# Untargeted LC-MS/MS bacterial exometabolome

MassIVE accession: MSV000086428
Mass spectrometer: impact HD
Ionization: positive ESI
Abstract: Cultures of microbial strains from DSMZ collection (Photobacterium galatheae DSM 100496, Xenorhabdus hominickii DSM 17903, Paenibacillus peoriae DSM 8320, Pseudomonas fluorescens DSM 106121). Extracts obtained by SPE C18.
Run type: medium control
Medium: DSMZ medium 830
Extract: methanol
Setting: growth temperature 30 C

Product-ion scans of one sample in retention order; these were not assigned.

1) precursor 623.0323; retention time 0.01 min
287.930, 0.041 | 289.926, 0.058 | 331.938, 0.089 | 351.946, 0.081 | 353.943, 0.042 | 393.960, 0.184 |
413.968, 0.116 | 415.963, 0.126 | 455.979, 0.169 | 457.976, 0.049 | 475.987, 0.204 | 477.983, 0.332 |
540.003, 0.892 | 541.006, 0.089 | 558.013, 0.326 | 623.032, 1.000

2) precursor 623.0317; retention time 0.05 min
289.925, 0.052 | 331.939, 0.100 | 351.948, 0.066 | 353.943, 0.039 | 393.960, 0.161 | 413.965, 0.115 |
415.963, 0.105 | 455.981, 0.156 | 457.976, 0.062 | 475.988, 0.191 | 477.983, 0.331 | 540.003, 0.885 |
541.005, 0.102 | 558.014, 0.318 | 623.032, 1.000

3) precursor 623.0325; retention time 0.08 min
289.926, 0.046 | 331.940, 0.084 | 351.947, 0.069 | 353.942, 0.050 | 393.962, 0.164 | 413.967, 0.115 |
415.964, 0.106 | 455.980, 0.143 | 457.976, 0.037 | 475.990, 0.160 | 477.984, 0.313 | 540.003, 0.854 |
541.006, 0.089 | 558.014, 0.301 | 623.033, 1.000

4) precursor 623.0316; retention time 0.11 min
289.926, 0.040 | 331.939, 0.095 | 351.948, 0.076 | 393.959, 0.148 | 413.969, 0.103 | 415.963, 0.097 |
455.979, 0.151 | 457.978, 0.049 | 475.986, 0.166 | 477.983, 0.326 | 478.983, 0.040 | 540.002, 0.799 |
541.006, 0.097 | 558.015, 0.270 | 623.033, 1.000

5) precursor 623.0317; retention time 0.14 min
289.926, 0.048 | 331.939, 0.094 | 351.949, 0.061 | 353.943, 0.040 | 393.960, 0.181 | 413.967, 0.110 |
415.963, 0.131 | 455.980, 0.134 | 457.977, 0.044 | 475.987, 0.179 | 477.983, 0.366 | 478.982, 0.039 |
540.003, 0.791 | 541.005, 0.089 | 558.014, 0.299 | 623.032, 1.000

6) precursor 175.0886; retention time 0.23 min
70.014, 1.000 | 71.018, 0.085 | 84.032, 0.088 | 116.030, 0.127 | 130.060, 0.335 | 175.089, 0.096

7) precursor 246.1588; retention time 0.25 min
70.014, 0.141 | 72.030, 0.081 | 84.033, 1.000 | 85.038, 0.050 | 110.029, 0.052 | 112.008, 0.206 |
112.044, 0.047 | 116.029, 0.067 | 118.978, 0.091 | 129.063, 0.104 | 130.048, 0.330 | 136.993, 0.069 |
147.078, 0.092 | 155.047, 0.083 | 157.064, 0.087 | 158.060, 0.057 | 175.088, 0.105 | 185.064, 0.207

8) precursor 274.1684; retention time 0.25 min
70.013, 0.297 | 72.029, 0.140 | 84.033, 0.050 | 98.016, 0.051 | 110.029, 0.054 | 112.045, 0.161 |
116.030, 0.331 | 129.064, 0.050 | 130.060, 0.157 | 142.062, 0.050 | 158.059, 0.241 | 175.089, 1.000 |
176.091, 0.095 | 215.114, 0.065 | 239.130, 0.054 | 257.140, 0.102 | 272.153, 0.056 | 274.169, 0.279

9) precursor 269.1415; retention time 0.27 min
86.049, 0.078 | 110.029, 1.000 | 111.033, 0.049 | 136.026, 0.056 | 137.009, 0.105 | 153.032, 0.048 |
156.044, 0.699

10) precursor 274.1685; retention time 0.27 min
70.014, 0.313 | 72.030, 0.118 | 84.032, 0.080 | 98.014, 0.060 | 110.028, 0.069 | 112.045, 0.180 |
115.046, 0.066 | 116.030, 0.302 | 130.059, 0.205 | 152.073, 0.066 | 157.073, 0.049 | 158.060, 0.224 |
175.089, 1.000 | 176.091, 0.082 | 198.085, 0.046 | 215.115, 0.088 | 257.142, 0.160 | 274.169, 0.288

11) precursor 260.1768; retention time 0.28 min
84.033, 0.840 | 86.049, 0.569 | 98.931, 0.460 | 110.028, 0.066 | 116.945, 0.255 | 124.962, 0.061 |
125.032, 0.078 | 129.065, 0.327 | 130.048, 1.000 | 131.051, 0.060 | 134.958, 0.188 | 136.038, 0.061 |
147.078, 0.476 | 152.973, 0.098 | 155.048, 0.196 | 181.067, 0.070 | 184.042, 0.063 | 199.080, 0.119

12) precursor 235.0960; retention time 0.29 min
70.014, 0.064 | 82.004, 0.064 | 84.033, 0.057 | 98.931, 0.134 | 110.029, 1.000 | 111.032, 0.064 |
116.946, 0.066 | 121.000, 0.047 | 129.064, 0.042 | 132.921, 0.062 | 134.960, 0.051 | 150.934, 0.045 |
154.037, 0.054 | 162.070, 0.160 | 166.030, 0.048 | 207.097, 0.073 | 217.084, 0.116 | 235.097, 0.631

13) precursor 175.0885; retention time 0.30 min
70.013, 1.000 | 72.029, 0.165 | 84.033, 0.625 | 85.037, 0.069 | 86.049, 0.073 | 98.931, 0.102 |
110.030, 0.085 | 112.045, 0.048 | 116.030, 0.106 | 116.945, 0.060 | 129.064, 0.048 | 130.056, 0.203 |
132.920, 0.047 | 134.958, 0.061 | 158.059, 0.042 | 175.088, 0.078

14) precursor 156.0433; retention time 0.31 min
72.886, 0.175 | 78.972, 0.080 | 80.996, 0.075 | 83.012, 0.276 | 84.033, 0.658 | 90.901, 0.173 |
91.008, 1.000 | 92.011, 0.090 | 92.999, 0.177 | 98.931, 0.109 | 107.007, 0.438 | 108.916, 0.076 |
110.029, 0.577 | 119.009, 0.367 | 132.920, 0.135 | 135.030, 0.107 | 136.039, 0.332 | 150.935, 0.206

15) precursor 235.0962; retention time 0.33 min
70.013, 0.058 | 82.004, 0.096 | 83.011, 0.058 | 92.999, 0.048 | 110.029, 1.000 | 111.032, 0.044 |
154.039, 0.042 | 162.070, 0.124 | 166.030, 0.041 | 207.098, 0.065 | 217.084, 0.075 | 235.096, 0.504

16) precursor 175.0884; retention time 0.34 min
70.014, 1.000 | 71.017, 0.064 | 72.030, 0.144 | 72.887, 0.059 | 84.033, 0.885 | 85.035, 0.069 |
86.049, 0.107 | 97.029, 0.055 | 98.014, 0.129 | 98.931, 0.219 | 100.900, 0.055 | 110.029, 0.105 |
116.030, 0.133 | 129.064, 0.123 | 130.059, 0.088 | 132.922, 0.052 | 134.960, 0.088 | 175.088, 0.080

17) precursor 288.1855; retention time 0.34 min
70.013, 0.288 | 86.049, 0.225 | 98.015, 0.063 | 110.029, 0.069 | 112.045, 0.191 | 116.030, 0.236 |
130.059, 0.129 | 156.080, 0.063 | 157.075, 0.056 | 158.059, 0.218 | 166.091, 0.059 | 175.088, 1.000 |
176.091, 0.083 | 212.103, 0.059 | 228.147, 0.062 | 229.131, 0.112 | 271.158, 0.241 | 288.186, 0.440

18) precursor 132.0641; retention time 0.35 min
69.018, 0.062 | 82.004, 0.066 | 83.012, 0.088 | 84.033, 1.000 | 85.036, 0.081 | 86.049, 0.324 |
91.009, 0.054 | 92.999, 0.058 | 95.014, 0.047 | 110.029, 0.117

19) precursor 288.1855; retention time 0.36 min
70.013, 0.512 | 86.049, 0.183 | 98.015, 0.096 | 110.028, 0.067 | 112.045, 0.330 | 116.030, 0.224 |
130.059, 0.137 | 157.075, 0.064 | 158.059, 0.214 | 166.090, 0.073 | 175.089, 1.000 | 176.092, 0.059 |
212.102, 0.093 | 225.147, 0.100 | 228.147, 0.081 | 229.132, 0.188 | 271.158, 0.309 | 288.186, 0.504

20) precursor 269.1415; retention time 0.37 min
83.012, 0.081 | 92.999, 0.066 | 110.029, 1.000 | 111.032, 0.046 | 136.025, 0.083 | 137.009, 0.743 |
156.044, 0.141 | 178.103, 0.053

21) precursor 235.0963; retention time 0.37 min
70.013, 0.072 | 80.996, 0.043 | 82.004, 0.073 | 86.050, 0.041 | 92.999, 0.052 | 98.931, 0.054 |
110.029, 1.000 | 111.032, 0.055 | 121.000, 0.053 | 132.921, 0.041 | 150.933, 0.062 | 154.040, 0.070 |
162.070, 0.137 | 166.029, 0.048 | 207.098, 0.069 | 217.083, 0.061 | 235.096, 0.488

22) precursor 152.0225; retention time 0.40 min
70.013, 0.144 | 79.976, 0.048 | 81.991, 0.062 | 82.017, 0.063 | 91.006, 0.063 | 103.010, 0.066 |
106.994, 0.062 | 109.993, 0.513 | 110.029, 0.098 | 120.040, 0.119 | 127.049, 0.056 | 128.008, 0.109 |
134.008, 0.049 | 134.993, 1.000 | 135.995, 0.043 | 146.021, 0.061 | 150.041, 0.059 | 152.022, 0.380

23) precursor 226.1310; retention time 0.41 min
70.013, 0.156 | 84.032, 0.254 | 99.047, 0.115 | 110.030, 0.262 | 112.034, 0.096 | 125.032, 1.000 |
127.048, 0.087 | 129.063, 0.068 | 138.091, 0.062 | 153.032, 0.076 | 154.040, 0.596 | 155.046, 0.053 |
181.105, 0.188 | 183.120, 0.083 | 209.103, 0.813 | 210.106, 0.096 | 211.118, 0.097 | 226.130, 0.068

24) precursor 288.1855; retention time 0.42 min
70.013, 0.542 | 84.033, 0.096 | 86.049, 0.165 | 98.015, 0.091 | 110.029, 0.092 | 112.045, 0.330 |
116.029, 0.251 | 130.060, 0.141 | 157.076, 0.080 | 158.059, 0.167 | 175.089, 1.000 | 176.092, 0.094 |
212.104, 0.155 | 225.146, 0.083 | 228.148, 0.105 | 229.130, 0.209 | 271.156, 0.323 | 288.186, 0.447

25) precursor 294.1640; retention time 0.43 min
84.033, 1.000 | 84.992, 0.051 | 85.037, 0.053 | 107.006, 0.151 | 110.030, 0.070 | 120.041, 0.420 |
121.043, 0.043 | 129.064, 0.116 | 130.012, 0.079 | 130.048, 0.076 | 136.039, 0.239 | 146.024, 0.063 |
147.078, 0.052 | 202.096, 0.054 | 247.122, 0.059 | 275.121, 0.160 | 277.136, 0.055

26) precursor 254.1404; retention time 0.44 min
98.015, 0.113 | 110.029, 0.101 | 111.032, 0.042 | 120.041, 0.177 | 122.057, 0.044 | 125.032, 0.196 |
167.086, 0.356 | 194.101, 0.082 | 195.085, 1.000 | 196.088, 0.094 | 254.141, 0.112

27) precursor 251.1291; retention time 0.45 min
82.004, 0.066 | 83.012, 0.063 | 86.049, 0.060 | 92.999, 0.073 | 95.015, 0.043 | 98.015, 0.040 |
110.029, 1.000 | 111.032, 0.058 | 120.041, 0.102 | 125.031, 0.091 | 166.029, 0.068 | 167.086, 0.129 |
178.104, 0.330 | 195.085, 0.475 | 223.130, 0.070 | 234.102, 0.042 | 251.129, 0.231

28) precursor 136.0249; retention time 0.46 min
80.997, 0.054 | 91.978, 0.171 | 93.994, 0.089 | 109.008, 0.063 | 109.996, 0.042 | 110.029, 0.116 |
118.995, 1.000 | 120.001, 0.053 | 136.025, 0.659

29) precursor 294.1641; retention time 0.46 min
83.996, 0.057 | 84.033, 1.000 | 84.992, 0.054 | 85.037, 0.054 | 107.006, 0.116 | 110.030, 0.085 |
112.033, 0.053 | 120.041, 0.585 | 121.045, 0.053 | 129.064, 0.120 | 130.011, 0.130 | 130.048, 0.102 |
136.039, 0.190 | 147.041, 0.047 | 147.078, 0.061 | 169.066, 0.055 | 275.121, 0.132 | 277.135, 0.050

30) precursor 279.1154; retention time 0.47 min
70.014, 1.000 | 71.016, 0.056 | 84.033, 0.080 | 95.012, 0.045 | 98.931, 0.472 | 103.010, 0.045 |
110.029, 0.162 | 115.044, 0.044 | 116.945, 0.309 | 120.041, 0.264 | 123.005, 0.062 | 129.063, 0.113 |
134.959, 0.201 | 136.039, 0.181 | 165.022, 0.068 | 175.089, 0.051 | 176.978, 0.046 | 279.115, 0.066

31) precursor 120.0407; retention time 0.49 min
76.989, 0.240 | 80.984, 0.083 | 91.008, 0.652 | 95.003, 0.201 | 102.005, 0.071 | 103.011, 1.000 |
104.014, 0.162 | 105.001, 0.382 | 118.026, 0.137 | 120.041, 0.235

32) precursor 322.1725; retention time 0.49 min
70.013, 0.401 | 98.015, 0.182 | 112.045, 0.370 | 116.029, 0.167 | 120.040, 0.801 | 136.039, 0.216 |
158.059, 0.207 | 173.097, 0.125 | 175.089, 1.000 | 216.077, 0.151 | 222.019, 0.200 | 233.105, 0.417 |
240.033, 0.314 | 261.103, 0.856 | 263.118, 0.239 | 305.145, 0.364 | 320.158, 0.160 | 322.173, 0.559

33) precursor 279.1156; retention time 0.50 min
70.013, 0.964 | 84.032, 0.322 | 86.049, 0.135 | 95.013, 0.132 | 98.931, 1.000 | 103.011, 0.175 |
107.006, 0.174 | 110.029, 0.528 | 116.946, 0.574 | 120.041, 0.943 | 129.063, 0.274 | 134.959, 0.445 |
136.039, 0.247 | 146.024, 0.149 | 152.972, 0.265 | 158.963, 0.165 | 176.977, 0.204 | 194.988, 0.115

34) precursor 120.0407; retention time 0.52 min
64.985, 0.075 | 71.017, 0.041 | 76.990, 0.130 | 77.993, 0.108 | 80.985, 0.093 | 91.008, 0.451 |
92.013, 0.050 | 93.021, 0.042 | 95.006, 0.169 | 102.002, 0.196 | 103.011, 1.000 | 104.014, 0.091 |
105.001, 0.204 | 105.027, 0.049 | 106.002, 0.055 | 118.025, 0.132 | 120.041, 0.142

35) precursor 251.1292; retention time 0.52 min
82.003, 0.049 | 83.013, 0.048 | 86.048, 0.045 | 92.999, 0.061 | 110.029, 1.000 | 111.032, 0.056 |
120.041, 0.047 | 125.032, 0.048 | 166.029, 0.073 | 167.086, 0.067 | 178.104, 0.260 | 195.085, 0.251 |
223.131, 0.061 | 234.102, 0.048 | 251.129, 0.217

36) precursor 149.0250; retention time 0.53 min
76.988, 0.140 | 79.006, 0.093 | 84.033, 0.534 | 91.007, 0.150 | 93.023, 0.076 | 95.004, 0.086 |
102.002, 0.055 | 103.011, 1.000 | 104.014, 0.116 | 104.999, 0.178 | 118.024, 0.055 | 119.032, 0.055 |
120.040, 0.980 | 121.045, 0.192 | 146.025, 0.065

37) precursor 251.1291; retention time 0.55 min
72.030, 0.102 | 82.004, 0.053 | 83.011, 0.046 | 84.034, 0.057 | 86.049, 0.061 | 92.999, 0.049 |
95.014, 0.059 | 110.029, 1.000 | 125.032, 0.073 | 129.064, 0.055 | 132.994, 0.047 | 150.023, 0.053 |
166.028, 0.075 | 167.085, 0.079 | 178.104, 0.274 | 195.085, 0.304 | 223.131, 0.080 | 251.129, 0.230

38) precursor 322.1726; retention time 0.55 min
70.013, 0.486 | 84.033, 0.154 | 86.049, 0.161 | 110.029, 0.191 | 112.045, 0.409 | 116.029, 0.223 |
120.041, 1.000 | 136.039, 0.176 | 158.059, 0.284 | 173.098, 0.244 | 175.088, 0.942 | 233.106, 0.445 |
240.030, 0.231 | 261.102, 0.799 | 263.120, 0.266 | 301.034, 0.198 | 305.145, 0.452 | 322.172, 0.531

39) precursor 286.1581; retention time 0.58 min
70.013, 1.000 | 72.030, 0.102 | 84.032, 0.131 | 86.049, 0.594 | 110.029, 0.189 | 112.045, 0.136 |
130.060, 0.065 | 152.023, 0.096 | 158.060, 0.110 | 163.054, 0.072 | 175.088, 0.281 | 181.067, 0.145 |
183.120, 0.542 | 185.136, 0.086 | 215.115, 0.091 | 229.077, 0.107 | 229.132, 0.063 | 271.159, 0.092

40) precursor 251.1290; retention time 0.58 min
70.013, 0.049 | 72.029, 0.072 | 82.005, 0.068 | 84.033, 0.058 | 86.049, 0.057 | 92.998, 0.046 |
95.015, 0.050 | 110.029, 1.000 | 111.031, 0.073 | 120.039, 0.050 | 125.032, 0.062 | 136.039, 0.052 |
166.028, 0.063 | 167.086, 0.078 | 178.103, 0.259 | 195.085, 0.314 | 223.131, 0.083 | 251.128, 0.237

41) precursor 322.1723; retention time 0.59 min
70.013, 0.350 | 86.048, 0.174 | 98.015, 0.189 | 110.029, 0.180 | 112.045, 0.343 | 116.030, 0.229 |
120.040, 0.761 | 136.039, 0.201 | 158.059, 0.214 | 173.098, 0.222 | 175.089, 1.000 | 233.105, 0.343 |
261.103, 0.584 | 263.118, 0.193 | 301.031, 0.250 | 305.146, 0.272 | 320.157, 0.238 | 322.172, 0.513

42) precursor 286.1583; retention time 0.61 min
70.013, 0.891 | 72.030, 0.248 | 84.033, 0.232 | 86.049, 1.000 | 110.028, 0.351 | 112.046, 0.197 |
129.064, 0.294 | 136.038, 0.130 | 141.067, 0.113 | 152.025, 0.107 | 157.075, 0.108 | 158.059, 0.112 |
175.088, 0.419 | 181.068, 0.167 | 183.120, 0.381 | 185.139, 0.110 | 229.078, 0.142 | 271.159, 0.149

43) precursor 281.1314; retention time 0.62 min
72.030, 0.109 | 91.008, 0.155 | 98.931, 0.139 | 110.029, 0.062 | 116.946, 0.087 | 119.009, 0.189 |
134.959, 0.042 | 136.039, 1.000 | 137.042, 0.068 | 165.023, 0.068 | 182.052, 0.047

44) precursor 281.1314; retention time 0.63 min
91.008, 0.191 | 98.931, 0.068 | 116.946, 0.045 | 119.009, 0.205 | 136.039, 1.000 | 137.042, 0.100

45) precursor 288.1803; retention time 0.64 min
70.013, 0.774 | 72.030, 0.160 | 84.033, 0.455 | 86.049, 1.000 | 110.028, 0.290 | 112.045, 0.236 |
116.028, 0.177 | 120.041, 0.141 | 128.032, 0.127 | 129.064, 0.249 | 130.052, 0.103 | 136.033, 0.104 |
175.086, 0.551 | 181.067, 0.168 | 183.119, 0.284 | 185.136, 0.213 | 229.077, 0.123 | 271.159, 0.182

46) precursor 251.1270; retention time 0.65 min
70.014, 0.121 | 83.013, 0.066 | 84.033, 0.228 | 86.049, 0.125 | 104.009, 0.088 | 110.029, 1.000 |
111.031, 0.063 | 112.044, 0.094 | 120.042, 0.079 | 125.032, 0.076 | 129.063, 0.173 | 155.085, 0.069 |
166.030, 0.090 | 167.086, 0.101 | 178.103, 0.216 | 195.085, 0.310 | 223.136, 0.066 | 251.130, 0.151

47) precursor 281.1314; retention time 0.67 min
91.008, 0.146 | 98.931, 0.044 | 119.009, 0.194 | 136.039, 1.000 | 137.042, 0.079

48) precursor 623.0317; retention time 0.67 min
289.925, 0.044 | 331.939, 0.075 | 351.948, 0.061 | 393.960, 0.158 | 413.968, 0.090 | 415.963, 0.119 |
455.981, 0.139 | 457.976, 0.041 | 475.988, 0.172 | 477.984, 0.289 | 540.003, 0.735 | 541.005, 0.076 |
558.013, 0.268 | 623.032, 1.000

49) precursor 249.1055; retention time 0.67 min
60.957, 0.117 | 70.013, 0.312 | 72.030, 0.138 | 82.003, 0.132 | 84.032, 0.358 | 86.048, 0.125 |
95.016, 0.165 | 104.010, 0.308 | 110.030, 1.000 | 111.034, 0.117 | 116.030, 0.175 | 120.042, 0.164 |
127.047, 0.222 | 129.064, 0.154 | 168.891, 0.096 | 175.085, 0.097 | 178.104, 0.254 | 201.098, 0.141

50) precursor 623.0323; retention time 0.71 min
289.924, 0.040 | 331.939, 0.074 | 351.947, 0.058 | 353.944, 0.044 | 393.960, 0.128 | 413.966, 0.088 |
415.961, 0.087 | 455.980, 0.124 | 457.975, 0.037 | 475.987, 0.186 | 477.984, 0.277 | 540.003, 0.791 |
541.006, 0.080 | 558.013, 0.272 | 623.032, 1.000

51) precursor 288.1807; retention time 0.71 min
70.014, 0.495 | 72.029, 0.262 | 84.032, 0.275 | 86.049, 1.000 | 98.013, 0.080 | 110.028, 0.334 |
112.044, 0.300 | 116.030, 0.206 | 120.039, 0.104 | 129.064, 0.179 | 136.037, 0.098 | 143.081, 0.117 |
175.087, 0.519 | 183.118, 0.148 | 185.133, 0.143 | 211.116, 0.102 | 215.114, 0.085 | 271.158, 0.097

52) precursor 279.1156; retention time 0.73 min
70.013, 0.056 | 91.008, 0.166 | 98.931, 0.088 | 116.030, 0.144 | 116.946, 0.062 | 119.009, 0.242 |
136.039, 1.000 | 137.042, 0.067

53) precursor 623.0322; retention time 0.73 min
289.925, 0.054 | 331.939, 0.071 | 351.948, 0.066 | 353.943, 0.037 | 393.960, 0.142 | 413.968, 0.098 |
415.964, 0.106 | 455.980, 0.137 | 457.977, 0.041 | 475.987, 0.174 | 477.983, 0.294 | 540.003, 0.795 |
541.006, 0.078 | 558.014, 0.294 | 623.032, 1.000

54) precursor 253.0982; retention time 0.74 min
84.033, 0.077 | 86.049, 0.041 | 98.931, 0.044 | 103.011, 0.062 | 110.029, 0.450 | 120.041, 1.000 |
121.045, 0.059 | 148.937, 0.040 | 150.934, 0.084 | 166.054, 0.134 | 178.105, 0.070 | 195.085, 0.104 |
223.131, 0.041 | 251.126, 0.050

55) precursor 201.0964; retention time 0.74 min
83.012, 0.058 | 84.033, 0.115 | 86.050, 0.152 | 92.999, 0.041 | 98.931, 1.000 | 110.030, 0.323 |
116.945, 0.617 | 128.069, 0.044 | 134.959, 0.412 | 152.973, 0.193 | 156.043, 0.089

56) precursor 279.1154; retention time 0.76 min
70.013, 0.056 | 91.008, 0.208 | 98.931, 0.111 | 116.030, 0.169 | 116.945, 0.073 | 119.009, 0.212 |
120.041, 0.040 | 134.959, 0.048 | 136.039, 1.000 | 137.041, 0.069 | 175.056, 0.044

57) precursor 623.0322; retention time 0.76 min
289.926, 0.040 | 331.939, 0.074 | 351.948, 0.057 | 393.961, 0.157 | 413.968, 0.122 | 415.964, 0.110 |
455.980, 0.151 | 457.977, 0.039 | 475.988, 0.172 | 477.984, 0.305 | 478.981, 0.041 | 540.003, 0.764 |
541.005, 0.100 | 558.014, 0.289 | 623.032, 1.000

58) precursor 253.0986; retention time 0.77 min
82.005, 0.075 | 83.013, 0.085 | 84.033, 0.161 | 86.050, 0.105 | 98.932, 0.090 | 110.029, 0.710 |
111.032, 0.070 | 116.946, 0.100 | 120.040, 1.000 | 132.921, 0.098 | 148.938, 0.089 | 150.935, 0.175 |
166.054, 0.116 | 167.085, 0.086 | 175.089, 0.091 | 178.104, 0.168 | 223.130, 0.065 | 251.128, 0.113

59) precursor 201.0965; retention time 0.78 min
71.901, 0.061 | 83.012, 0.042 | 84.032, 0.088 | 86.049, 0.118 | 95.014, 0.040 | 98.931, 1.000 |
110.029, 0.362 | 116.945, 0.771 | 134.959, 0.394 | 152.973, 0.194 | 156.041, 0.054 | 175.086, 0.065

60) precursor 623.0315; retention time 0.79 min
289.927, 0.048 | 331.940, 0.078 | 351.946, 0.043 | 393.960, 0.154 | 413.967, 0.096 | 415.962, 0.095 |
455.982, 0.127 | 457.978, 0.045 | 475.988, 0.152 | 477.983, 0.269 | 540.003, 0.758 | 541.007, 0.073 |
558.015, 0.260 | 623.032, 1.000
